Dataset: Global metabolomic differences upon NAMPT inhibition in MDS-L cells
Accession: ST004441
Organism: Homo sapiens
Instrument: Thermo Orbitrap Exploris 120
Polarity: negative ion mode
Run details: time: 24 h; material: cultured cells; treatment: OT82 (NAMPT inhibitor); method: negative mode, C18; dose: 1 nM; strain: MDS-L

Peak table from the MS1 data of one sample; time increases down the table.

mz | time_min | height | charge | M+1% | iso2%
189.077 | 3.53 | 4.5e4 | - | - | -
212.911 | 3.53 | 4.1e4 | - | - | -
677.449 | 3.53 | 3.4e4 | - | - | -
121.039 | 3.53 | 3.2e4 | - | - | -
403.325 | 3.53 | 2.9e4 | - | - | -
116.972 | 3.54 | 1.2e5 | - | - | -
876.506 | 3.54 | 3.9e4 | - | - | -
269.249 | 3.54 | 3.3e4 | - | - | -
271.082 | 3.54 | 3.0e4 | - | - | -
535.402 | 3.54 | 7.3e4 | - | - | -
279.164 | 3.54 | 4.0e4 | - | - | -
367.270 | 3.54 | 3.6e4 | - | - | -
321.211 | 3.54 | 3.3e4 | - | - | -
120.931 | 3.54 | 3.3e4 | - | - | -
819.594 | 3.55 | 3.5e4 | - | - | -
286.987 | 3.55 | 3.4e4 | - | - | -
467.287 | 3.55 | 1.1e5 | - | - | -
158.912 | 3.55 | 4.7e4 | - | - | -
128.942 | 3.55 | 3.6e4 | - | - | -
270.797 | 3.55 | 3.1e4 | - | - | -
177.913 | 3.55 | 5.6e4 | - | - | -
116.952 | 3.55 | 4.5e4 | - | - | -
196.028 | 3.55 | 3.8e4 | - | - | -
184.916 | 3.55 | 3.8e4 | - | - | -
850.490 | 3.55 | 3.6e4 | - | - | -
122.024 | 3.55 | 2.9e4 | - | - | -
257.139 | 3.56 | 3.9e4 | - | - | -
570.330 | 3.56 | 3.4e4 | - | - | -
202.970 | 3.56 | 3.1e4 | - | - | -
99.926 | 3.56 | 4.0e5 | - | - | -
118.970 | 3.56 | 1.0e5 | - | - | -
347.094 | 3.56 | 4.0e4 | - | - | -
75.009 | 3.56 | 3.9e4 | - | - | -
212.979 | 3.56 | 3.7e4 | - | - | -
118.918 | 3.56 | 3.5e4 | - | - | -
116.946 | 3.57 | 4.4e4 | - | - | -
173.829 | 3.57 | 3.8e4 | - | - | -
501.110 | 3.57 | 2.9e4 | - | - | -
199.170 | 3.57 | 4.5e4 | - | - | -
759.509 | 3.58 | 3.7e4 | - | - | -
137.987 | 3.58 | 3.2e4 | - | - | -
235.820 | 3.58 | 3.4e4 | - | - | -
84.009 | 3.58 | 3.3e4 | - | - | -
269.249 | 3.58 | 3.1e4 | - | - | -
453.271 | 3.58 | 3.0e4 | - | - | -
87.045 | 3.58 | 2.9e4 | - | - | -
311.981 | 3.59 | 5.5e4 | - | - | -
116.943 | 3.59 | 5.0e4 | - | - | -
876.506 | 3.59 | 4.9e4 | - | - | -
289.129 | 3.59 | 3.9e4 | - | - | -
346.883 | 3.59 | 3.7e4 | - | - | -
212.911 | 3.59 | 3.3e4 | - | - | -
273.075 | 3.59 | 3.1e4 | - | - | -
307.096 | 3.59 | 3.0e4 | - | - | -
116.972 | 3.59 | 1.1e5 | - | - | -
92.928 | 3.59 | 1.1e5 | - | - | -
227.074 | 3.60 | 4.8e4 | - | - | -
517.394 | 3.60 | 4.8e4 | - | - | -
276.058 | 3.60 | 4.4e4 | - | - | -
184.916 | 3.60 | 3.6e4 | - | - | -
371.138 | 3.60 | 3.6e4 | - | - | -
314.805 | 3.60 | 3.6e4 | - | - | -
114.020 | 3.60 | 3.6e4 | - | - | -
171.048 | 3.60 | 3.2e4 | - | - | -
253.217 | 3.60 | 3.0e4 | - | - | -
242.176 | 3.60 | 3.0e4 | - | - | -
270.797 | 3.61 | 4.7e4 | - | - | -
115.004 | 3.61 | 4.4e4 | - | - | -
889.580 | 3.61 | 3.4e4 | - | - | -
399.975 | 3.61 | 3.3e4 | - | - | -
136.863 | 3.61 | 2.2e5 | - | - | -
145.027 | 3.61 | 4.1e4 | - | - | -
865.573 | 3.61 | 3.2e4 | - | - | -
258.845 | 3.62 | 4.6e4 | - | - | -
315.145 | 3.62 | 3.8e4 | - | - | -
119.933 | 3.62 | 1.1e5 | - | - | -
339.761 | 3.62 | 5.9e4 | - | - | -
152.002 | 3.62 | 4.7e4 | - | - | -
79.018 | 3.62 | 4.3e4 | - | - | -
69.009 | 3.62 | 3.1e4 | - | - | -
306.201 | 3.63 | 6.4e4 | - | - | -
146.962 | 3.63 | 4.7e4 | - | - | -
171.831 | 3.63 | 4.2e4 | - | - | -
116.905 | 3.63 | 3.9e4 | - | - | -
130.957 | 3.63 | 3.9e4 | - | - | -
750.544 | 3.63 | 3.7e4 | - | - | -
221.067 | 3.63 | 3.7e4 | - | - | -
236.817 | 3.63 | 6.8e4 | - | - | -
837.485 | 3.63 | 6.0e4 | - | - | -
116.949 | 3.63 | 5.2e4 | - | - | -
396.764 | 3.63 | 4.4e4 | - | - | -
343.886 | 3.64 | 2.2e5 | - | - | -
351.252 | 3.64 | 1.2e5 | - | - | -
116.964 | 3.64 | 5.2e4 | - | - | -
298.857 | 3.64 | 3.8e4 | - | - | -
174.887 | 3.64 | 2.6e5 | - | - | -
119.933 | 3.64 | 1.4e5 | - | - | -
589.469 | 3.64 | 1.4e5 | - | - | -
670.300 | 3.64 | 1.2e5 | 1 | 40 | -
162.914 | 3.64 | 1.2e5 | - | - | -
254.852 | 3.64 | 1.0e5 | - | - | -
383.190 | 3.64 | 7.8e4 | - | - | -
169.051 | 3.64 | 4.3e4 | - | - | -
217.108 | 3.64 | 4.3e4 | - | - | -
500.279 | 3.64 | 4.0e4 | - | - | -
161.936 | 3.64 | 3.9e4 | - | - | -
168.981 | 3.64 | 3.7e4 | - | - | -
470.261 | 3.64 | 3.7e4 | - | - | -
171.030 | 3.64 | 3.6e4 | - | - | -
182.989 | 3.64 | 3.1e4 | - | - | -
137.892 | 3.64 | 2.2e5 | - | - | -
615.566 | 3.64 | 1.0e5 | - | - | -
525.201 | 3.64 | 8.7e4 | - | - | -
115.950 | 3.64 | 8.1e4 | - | - | -
115.004 | 3.64 | 3.5e4 | - | - | -
420.153 | 3.64 | 3.5e4 | - | - | -
838.489 | 3.64 | 3.1e4 | - | - | -
589.518 | 3.65 | 2.3e5 | 1 | 42 | -
319.241 | 3.65 | 1.5e5 | 1 | 22 | -
115.921 | 3.65 | 1.0e5 | - | - | -
501.111 | 3.65 | 6.1e4 | - | - | -
235.820 | 3.65 | 5.4e4 | - | - | -
760.511 | 3.65 | 5.3e4 | - | - | -
368.242 | 3.65 | 5.2e4 | - | - | -
352.255 | 3.65 | 4.4e4 | - | - | -
346.883 | 3.65 | 3.6e4 | - | - | -
567.536 | 3.65 | 2.6e5 | 1 | 39 | -
669.299 | 3.65 | 2.2e5 | - | - | -
167.837 | 3.65 | 1.5e5 | - | - | -
116.943 | 3.65 | 8.1e4 | - | - | -
138.890 | 3.65 | 5.8e4 | - | - | -
132.900 | 3.66 | 2.9e5 | - | - | -
445.372 | 3.66 | 2.6e5 | 1 | 27 | -
423.182 | 3.66 | 2.5e5 | - | - | -
277.051 | 3.66 | 2.1e5 | - | - | -
757.657 | 3.66 | 1.5e5 | 1 | 60 | -
160.943 | 3.66 | 1.5e5 | - | - | -
523.349 | 3.66 | 1.5e5 | 1 | 28 | -
443.242 | 3.66 | 8.6e4 | - | - | -
116.946 | 3.66 | 6.6e4 | - | - | -
344.886 | 3.66 | 5.5e4 | - | - | -
95.952 | 3.66 | 4.6e4 | - | - | -
302.074 | 3.66 | 3.9e4 | - | - | -
341.223 | 3.66 | 1.5e5 | - | - | -
329.270 | 3.66 | 1.2e5 | - | - | -
588.342 | 3.66 | 9.7e4 | - | - | -
421.148 | 3.66 | 9.4e4 | - | - | -
248.582 | 3.66 | 8.1e4 | - | - | -
276.054 | 3.66 | 7.4e4 | - | - | -
343.220 | 3.66 | 6.9e4 | - | - | -
116.910 | 3.66 | 6.8e4 | - | - | -
116.961 | 3.66 | 5.1e4 | - | - | -
286.987 | 3.66 | 4.6e4 | - | - | -
321.238 | 3.66 | 4.4e4 | - | - | -
807.503 | 3.66 | 4.2e4 | - | - | -
745.502 | 3.66 | 3.5e4 | - | - | -
145.027 | 3.66 | 3.1e4 | - | - | -
112.955 | 3.67 | 1.2e5 | - | - | -
171.832 | 3.67 | 6.8e4 | - | - | -
202.970 | 3.67 | 4.3e4 | - | - | -
136.863 | 3.67 | 1.6e5 | - | - | -
419.151 | 3.67 | 1.4e5 | - | - | -
155.866 | 3.67 | 8.1e4 | - | - | -
424.185 | 3.67 | 7.0e4 | - | - | -
264.945 | 3.67 | 4.8e4 | - | - | -
160.938 | 3.68 | 3.9e5 | - | - | -
590.471 | 3.68 | 5.8e4 | - | - | -
219.852 | 3.68 | 5.2e4 | - | - | -
116.910 | 3.68 | 4.5e4 | - | - | -
269.212 | 3.68 | 3.0e4 | - | - | -
199.851 | 3.68 | 6.9e4 | - | - | -
116.963 | 3.68 | 6.6e4 | - | - | -
116.893 | 3.68 | 6.5e4 | - | - | -
66.018 | 3.68 | 3.9e4 | - | - | -
316.779 | 3.69 | 2.9e5 | - | - | -
345.883 | 3.69 | 1.4e5 | - | - | -
317.779 | 3.69 | 1.3e5 | - | - | -
309.280 | 3.69 | 8.1e4 | - | - | -
116.964 | 3.69 | 6.4e4 | - | - | -
341.891 | 3.69 | 3.7e4 | - | - | -
234.820 | 3.69 | 1.8e5 | - | - | -
215.859 | 3.69 | 8.5e4 | - | - | -
212.911 | 3.69 | 4.4e4 | - | - | -
446.170 | 3.69 | 6.2e4 | - | - | -
416.704 | 3.69 | 5.2e4 | - | - | -
116.903 | 3.70 | 3.9e4 | - | - | -
214.827 | 3.70 | 3.3e4 | - | - | -
314.785 | 3.71 | 5.3e4 | - | - | -
347.094 | 3.71 | 5.0e4 | - | - | -
259.865 | 3.71 | 4.0e4 | - | - | -
79.018 | 3.71 | 3.3e4 | - | - | -
212.979 | 3.71 | 4.2e4 | - | - | -
257.846 | 3.72 | 2.4e5 | - | - | -
198.932 | 3.72 | 1.9e5 | - | - | -
119.933 | 3.72 | 1.6e5 | - | - | -
218.858 | 3.72 | 1.0e5 | - | - | -
438.686 | 3.72 | 6.0e4 | - | - | -
222.121 | 3.72 | 5.8e4 | - | - | -
211.134 | 3.72 | 4.2e4 | - | - | -
171.832 | 3.72 | 3.5e4 | - | - | -
218.852 | 3.72 | 2.9e5 | - | - | -
159.942 | 3.72 | 2.8e5 | - | - | -
258.864 | 3.72 | 1.5e5 | - | - | -
153.869 | 3.72 | 1.2e5 | - | - | -
100.926 | 3.72 | 7.7e4 | - | - | -
429.213 | 3.72 | 7.6e4 | - | - | -
258.845 | 3.72 | 6.8e4 | - | - | -
164.035 | 3.72 | 5.6e4 | - | - | -
343.012 | 3.72 | 3.5e4 | - | - | -
201.957 | 3.73 | 2.5e5 | - | - | -
338.761 | 3.73 | 1.6e5 | - | - | -
272.820 | 3.73 | 8.3e4 | - | - | -
618.484 | 3.73 | 3.3e4 | - | - | -
82.954 | 3.73 | 2.8e5 | - | - | -
342.178 | 3.73 | 1.2e5 | - | - | -
227.129 | 3.73 | 4.0e4 | - | - | -
204.973 | 3.73 | 3.7e4 | - | - | -
120.931 | 3.73 | 3.6e4 | - | - | -
131.035 | 3.73 | 2.5e5 | - | - | -
189.040 | 3.73 | 1.3e5 | - | - | -
345.028 | 3.73 | 9.7e4 | - | - | -
330.292 | 3.73 | 7.3e4 | - | - | -
158.975 | 3.73 | 6.9e4 | - | - | -
298.857 | 3.73 | 4.7e4 | - | - | -
97.931 | 3.73 | 4.4e4 | - | - | -
343.171 | 3.74 | 2.1e5 | - | - | -
366.222 | 3.74 | 1.5e5 | - | - | -
129.019 | 3.74 | 1.2e5 | - | - | -
144.923 | 3.74 | 1.1e5 | - | - | -
159.030 | 3.74 | 1.1e5 | - | - | -
176.884 | 3.74 | 1.0e5 | - | - | -
184.916 | 3.74 | 9.6e4 | - | - | -
302.981 | 3.74 | 7.6e4 | - | - | -
114.020 | 3.74 | 7.5e4 | - | - | -
286.986 | 3.74 | 6.2e4 | - | - | -
249.078 | 3.74 | 5.9e4 | - | - | -
233.103 | 3.74 | 5.8e4 | - | - | -
243.051 | 3.74 | 5.6e4 | - | - | -
227.015 | 3.74 | 4.9e4 | - | - | -
100.934 | 3.74 | 3.7e5 | - | - | -
165.019 | 3.74 | 3.7e5 | - | - | -
129.056 | 3.74 | 3.5e5 | - | - | -
285.083 | 3.74 | 2.6e5 | - | - | -
166.994 | 3.74 | 2.1e5 | - | - | -
97.066 | 3.74 | 2.0e5 | - | - | -
365.164 | 3.74 | 1.4e5 | - | - | -
425.186 | 3.74 | 1.3e5 | - | - | -
247.082 | 3.74 | 1.3e5 | - | - | -
535.403 | 3.74 | 1.2e5 | - | - | -
261.098 | 3.74 | 1.2e5 | - | - | -
207.106 | 3.74 | 1.1e5 | - | - | -
256.236 | 3.74 | 1.0e5 | - | - | -
199.061 | 3.74 | 1.0e5 | - | - | -
169.051 | 3.74 | 9.7e4 | - | - | -
317.124 | 3.74 | 9.3e4 | - | - | -
139.038 | 3.74 | 8.9e4 | - | - | -
289.093 | 3.74 | 8.8e4 | - | - | -
271.082 | 3.74 | 7.7e4 | - | - | -
170.007 | 3.74 | 7.4e4 | - | - | -
247.119 | 3.74 | 7.4e4 | - | - | -
194.049 | 3.74 | 7.3e4 | - | - | -
253.217 | 3.74 | 7.3e4 | - | - | -
99.045 | 3.74 | 7.0e4 | - | - | -
127.077 | 3.74 | 6.8e4 | - | - | -
79.030 | 3.74 | 6.6e4 | - | - | -
313.166 | 3.74 | 6.5e4 | - | - | -
373.023 | 3.74 | 6.4e4 | - | - | -
237.098 | 3.74 | 6.1e4 | - | - | -
348.203 | 3.74 | 5.8e4 | - | - | -
199.851 | 3.74 | 5.7e4 | - | - | -
314.805 | 3.74 | 5.5e4 | - | - | -
196.029 | 3.74 | 4.5e4 | - | - | -
145.027 | 3.74 | 4.3e4 | - | - | -
83.050 | 3.74 | 3.9e4 | - | - | -
245.103 | 3.75 | 3.7e5 | 1 | 11 | -
94.981 | 3.75 | 3.6e5 | - | - | -
473.385 | 3.75 | 3.5e5 | 1 | 29 | -
175.061 | 3.75 | 2.8e5 | - | - | -
201.077 | 3.75 | 2.7e5 | - | - | -
203.056 | 3.75 | 2.3e5 | - | - | -
83.025 | 3.75 | 2.2e5 | - | - | -
179.035 | 3.75 | 2.0e5 | - | - | -
213.077 | 3.75 | 2.0e5 | - | - | -
243.087 | 3.75 | 1.8e5 | - | - | -
161.100 | 3.75 | 1.8e5 | - | - | -
227.092 | 3.75 | 1.8e5 | - | - | -
217.072 | 3.75 | 1.8e5 | - | - | -
143.071 | 3.75 | 1.7e5 | - | - | -
231.124 | 3.75 | 1.5e5 | - | - | -
140.986 | 3.75 | 1.5e5 | - | - | -
229.072 | 3.75 | 1.5e5 | - | - | -
72.993 | 3.75 | 1.4e5 | - | - | -
287.114 | 3.75 | 1.4e5 | - | - | -
241.108 | 3.75 | 1.3e5 | - | - | -
403.325 | 3.75 | 1.2e5 | - | - | -
163.040 | 3.75 | 1.1e5 | - | - | -
157.886 | 3.75 | 1.1e5 | - | - | -
301.129 | 3.75 | 1.1e5 | - | - | -
301.093 | 3.75 | 1.0e5 | - | - | -
146.046 | 3.75 | 9.9e4 | - | - | -
185.046 | 3.75 | 9.7e4 | - | - | -
158.082 | 3.75 | 9.5e4 | - | - | -
418.344 | 3.75 | 9.3e4 | - | - | -
272.971 | 3.75 | 9.1e4 | - | - | -
579.357 | 3.75 | 8.7e4 | - | - | -
96.970 | 3.75 | 8.0e4 | - | - | -
431.320 | 3.75 | 7.9e4 | - | - | -
331.140 | 3.75 | 7.9e4 | - | - | -
285.098 | 3.75 | 7.8e4 | - | - | -
346.993 | 3.75 | 7.8e4 | - | - | -
260.971 | 3.75 | 7.6e4 | - | - | -
261.134 | 3.75 | 6.7e4 | - | - | -
314.982 | 3.75 | 6.7e4 | - | - | -
315.109 | 3.75 | 6.5e4 | - | - | -
277.129 | 3.75 | 6.4e4 | - | - | -
259.155 | 3.75 | 6.2e4 | - | - | -
316.997 | 3.75 | 6.1e4 | - | - | -
136.991 | 3.75 | 6.0e4 | - | - | -
191.056 | 3.75 | 5.7e4 | - | - | -
135.044 | 3.75 | 5.6e4 | - | - | -
724.487 | 3.75 | 5.1e4 | - | - | -
407.265 | 3.75 | 5.1e4 | - | - | -
307.194 | 3.75 | 4.9e4 | - | - | -
227.056 | 3.75 | 4.7e4 | - | - | -
187.025 | 3.75 | 4.5e4 | - | - | -
126.905 | 3.75 | 4.4e4 | - | - | -
327.145 | 3.75 | 3.7e4 | - | - | -
387.166 | 3.75 | 3.5e4 | - | - | -
319.140 | 3.75 | 3.3e4 | - | - | -
134.866 | 3.75 | 4.1e5 | - | - | -
259.119 | 3.75 | 3.1e5 | - | - | -
248.080 | 3.75 | 3.0e5 | 2 | 29 | -
103.004 | 3.75 | 2.9e5 | - | - | -
273.098 | 3.75 | 2.9e5 | - | - | -
138.971 | 3.75 | 2.3e5 | - | - | -
593.373 | 3.75 | 2.3e5 | 1 | 32 | -
121.030 | 3.75 | 2.0e5 | - | - | -
152.986 | 3.75 | 2.0e5 | - | - | -
833.519 | 3.75 | 1.9e5 | 1 | 63 | -
259.082 | 3.75 | 1.8e5 | - | - | -
516.391 | 3.75 | 1.7e5 | - | - | -
215.056 | 3.75 | 1.7e5 | - | - | -
467.287 | 3.75 | 1.7e5 | - | - | -
157.051 | 3.75 | 1.7e5 | - | - | -
168.034 | 3.75 | 1.6e5 | - | - | -
73.030 | 3.75 | 1.6e5 | - | - | -
267.953 | 3.75 | 1.4e5 | - | - | -
255.088 | 3.75 | 1.4e5 | - | - | -
171.066 | 3.75 | 1.3e5 | - | - | -
245.067 | 3.75 | 1.2e5 | - | - | -
201.040 | 3.75 | 1.1e5 | - | - | -
181.014 | 3.75 | 9.5e4 | - | - | -
221.082 | 3.75 | 9.1e4 | - | - | -
372.294 | 3.75 | 8.8e4 | - | - | -
102.020 | 3.75 | 8.8e4 | - | - | -
133.051 | 3.75 | 8.5e4 | - | - | -
303.145 | 3.75 | 8.3e4 | - | - | -
257.140 | 3.75 | 8.2e4 | - | - | -
345.155 | 3.75 | 8.2e4 | - | - | -
281.249 | 3.75 | 8.0e4 | - | - | -
219.087 | 3.75 | 7.9e4 | - | - | -
577.432 | 3.75 | 7.8e4 | - | - | -
132.030 | 3.75 | 7.8e4 | - | - | -
347.135 | 3.75 | 7.7e4 | - | - | -
113.061 | 3.75 | 7.7e4 | - | - | -
329.161 | 3.75 | 7.5e4 | - | - | -
143.035 | 3.75 | 7.3e4 | - | - | -
257.067 | 3.75 | 6.7e4 | - | - | -
331.176 | 3.75 | 6.7e4 | - | - | -
909.550 | 3.75 | 6.5e4 | - | - | -
859.533 | 3.75 | 6.4e4 | - | - | -
359.171 | 3.75 | 6.3e4 | - | - | -
183.066 | 3.75 | 6.3e4 | - | - | -
299.114 | 3.75 | 6.2e4 | - | - | -
329.124 | 3.75 | 6.1e4 | - | - | -
171.048 | 3.75 | 6.0e4 | - | - | -
367.215 | 3.75 | 6.0e4 | - | - | -
275.150 | 3.75 | 5.7e4 | - | - | -
328.997 | 3.75 | 5.7e4 | - | - | -
233.067 | 3.75 | 5.5e4 | - | - | -
211.098 | 3.75 | 5.5e4 | - | - | -
211.060 | 3.75 | 5.5e4 | - | - | -
317.088 | 3.75 | 5.4e4 | - | - | -
179.056 | 3.75 | 5.3e4 | - | - | -
101.934 | 3.75 | 5.3e4 | - | - | -
112.040 | 3.75 | 5.2e4 | - | - | -
137.024 | 3.75 | 5.1e4 | - | - | -
205.072 | 3.75 | 5.1e4 | - | - | -
169.087 | 3.75 | 4.8e4 | - | - | -
243.160 | 3.75 | 4.8e4 | - | - | -
125.061 | 3.75 | 4.8e4 | - | - | -
130.051 | 3.75 | 4.7e4 | - | - | -
269.249 | 3.75 | 4.5e4 | - | - | -
273.171 | 3.75 | 4.3e4 | - | - | -
772.528 | 3.75 | 4.2e4 | - | - | -
391.306 | 3.76 | 4.1e5 | 1 | 21 | -
391.315 | 3.76 | 3.3e5 | - | - | -
299.099 | 3.76 | 3.2e5 | - | - | -
227.961 | 3.76 | 2.8e5 | - | - | -
257.103 | 3.76 | 2.5e5 | - | - | -
